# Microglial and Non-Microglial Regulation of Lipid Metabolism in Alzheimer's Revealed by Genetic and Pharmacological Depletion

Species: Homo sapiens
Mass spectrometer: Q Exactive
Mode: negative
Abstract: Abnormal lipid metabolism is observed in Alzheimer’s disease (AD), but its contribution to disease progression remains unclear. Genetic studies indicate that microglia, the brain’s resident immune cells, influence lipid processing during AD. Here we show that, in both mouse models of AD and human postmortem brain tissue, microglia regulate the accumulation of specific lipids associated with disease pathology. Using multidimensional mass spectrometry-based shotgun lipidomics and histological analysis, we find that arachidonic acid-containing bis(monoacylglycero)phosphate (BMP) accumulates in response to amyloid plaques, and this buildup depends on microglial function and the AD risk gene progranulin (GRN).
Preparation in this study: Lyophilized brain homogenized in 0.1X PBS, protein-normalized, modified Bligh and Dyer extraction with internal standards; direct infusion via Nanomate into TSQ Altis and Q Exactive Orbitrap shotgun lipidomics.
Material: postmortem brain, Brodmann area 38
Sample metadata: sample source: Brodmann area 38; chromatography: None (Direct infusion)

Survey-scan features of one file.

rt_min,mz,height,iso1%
3.61,753.986,8.3e4,-
3.64,846.521,1.3e5,-
3.64,606.875,1.2e5,60
3.64,892.526,9.5e4,-
3.64,596.466,9.4e4,-
3.64,698.464,9.1e4,72
3.64,842.512,8.6e4,-
3.64,701.486,8.3e4,-
3.64,617.366,8.3e4,-
3.64,870.506,8.0e4,-
3.65,806.541,1.3e5,-
3.65,678.459,1.0e5,-
3.65,930.626,1.0e5,-
3.67,664.341,8.1e4,-
3.69,882.503,1.3e5,-
3.69,734.948,9.6e4,-
3.70,834.563,1.2e5,-
3.71,675.935,1.1e5,-
3.71,894.617,9.6e4,-
3.71,788.574,8.8e4,-
3.72,728.506,1.1e5,-
3.72,838.586,1.0e5,-
3.72,678.459,8.8e4,-
3.73,973.829,9.7e4,-
3.73,699.974,8.4e4,-
3.74,550.515,9.6e4,-
3.75,870.505,7.9e4,-
3.76,811.561,9.9e4,-
3.76,842.511,8.6e4,-
3.76,942.919,8.1e4,-
3.77,790.529,6.6e5,-
3.77,779.572,2.8e5,-
3.77,658.377,9.2e4,-
3.78,709.937,8.2e4,-
3.81,915.579,8.1e4,-
3.82,629.541,8.4e4,-
3.86,699.974,8.2e4,-
3.86,626.945,1.1e5,-
3.86,578.269,9.2e4,-
3.86,706.387,8.4e4,-
3.87,834.480,1.1e5,-
3.87,620.351,9.0e4,-
3.87,741.483,7.9e4,-
3.88,606.875,1.1e5,-
3.88,647.612,1.0e5,-
3.88,932.503,9.8e4,-
3.88,915.492,9.2e4,-
3.88,572.476,8.9e4,-
3.88,875.604,8.2e4,-
3.88,788.499,8.2e4,-
3.89,786.559,1.9e5,-
3.89,678.398,1.2e5,-
3.89,678.459,1.0e5,-
3.89,788.574,9.8e4,-
3.89,698.464,8.9e4,-
3.89,602.340,8.5e4,-
3.89,845.639,8.2e4,-
3.89,857.460,7.9e4,-
3.90,681.467,9.8e4,-
3.95,658.403,1.1e5,-
